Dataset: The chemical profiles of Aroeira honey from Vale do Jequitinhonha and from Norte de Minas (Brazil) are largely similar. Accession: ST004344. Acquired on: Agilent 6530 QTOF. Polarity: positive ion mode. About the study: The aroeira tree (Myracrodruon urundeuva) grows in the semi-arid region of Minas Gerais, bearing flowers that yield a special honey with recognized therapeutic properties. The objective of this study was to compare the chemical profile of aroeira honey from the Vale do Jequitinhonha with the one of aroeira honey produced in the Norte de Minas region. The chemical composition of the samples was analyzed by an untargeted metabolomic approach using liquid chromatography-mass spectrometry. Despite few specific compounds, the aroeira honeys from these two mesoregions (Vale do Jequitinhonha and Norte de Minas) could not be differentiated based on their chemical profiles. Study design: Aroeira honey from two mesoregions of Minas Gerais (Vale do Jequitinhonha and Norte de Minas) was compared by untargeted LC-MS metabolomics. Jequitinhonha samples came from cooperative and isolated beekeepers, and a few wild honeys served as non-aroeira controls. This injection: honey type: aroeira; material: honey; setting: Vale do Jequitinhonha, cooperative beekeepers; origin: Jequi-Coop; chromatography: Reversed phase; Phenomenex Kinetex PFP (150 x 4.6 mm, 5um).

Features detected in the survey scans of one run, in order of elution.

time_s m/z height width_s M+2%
658 377.040 1.5e3 3 -
658 177.086 1.5e3 5 -
658 599.216 1.5e3 3 -
658 187.105 1.3e3 5 -
658 583.235 1.2e3 3 -
658 151.105 1.2e3 14 -
658 161.056 1.1e3 6 -
658 389.150 1.1e3 8 -
659 371.162 3.6e3 9 -
659 376.079 3.5e3 4 -
659 233.112 2.7e3 4 -
659 365.098 2.5e3 5 -
659 360.109 2.4e3 4 -
659 283.110 1.9e3 5 -
659 201.117 1.7e3 6 -
659 441.798 1.7e3 59 -
659 371.029 1.7e3 4 -
659 133.096 1.3e3 10 -
659 151.033 1.1e3 4 -
659 159.111 1.1e3 4 -
659 287.141 1.7e3 11 -
659 215.102 1.5e3 3 -
659 377.141 1.4e3 5 -
659 219.094 1.4e3 7 -
659 348.115 1.3e3 5 -
659 239.083 1.3e3 23 -
659 161.090 1.3e3 11 -
659 257.099 1.2e3 7 -
659 234.145 1.2e3 4 -
659 363.110 1.2e3 11 -
659 271.108 1.2e3 5 -
659 428.098 1.2e3 14 -
659 373.028 1.1e3 4 -
660 256.103 2.6e3 5 -
660 227.103 1.3e3 6 -
660 300.106 1.1e3 3 -
660 109.060 1.9e3 10 -
660 135.076 1.8e3 13 -
660 475.320 1.7e3 5 -
660 177.051 1.1e3 5 -
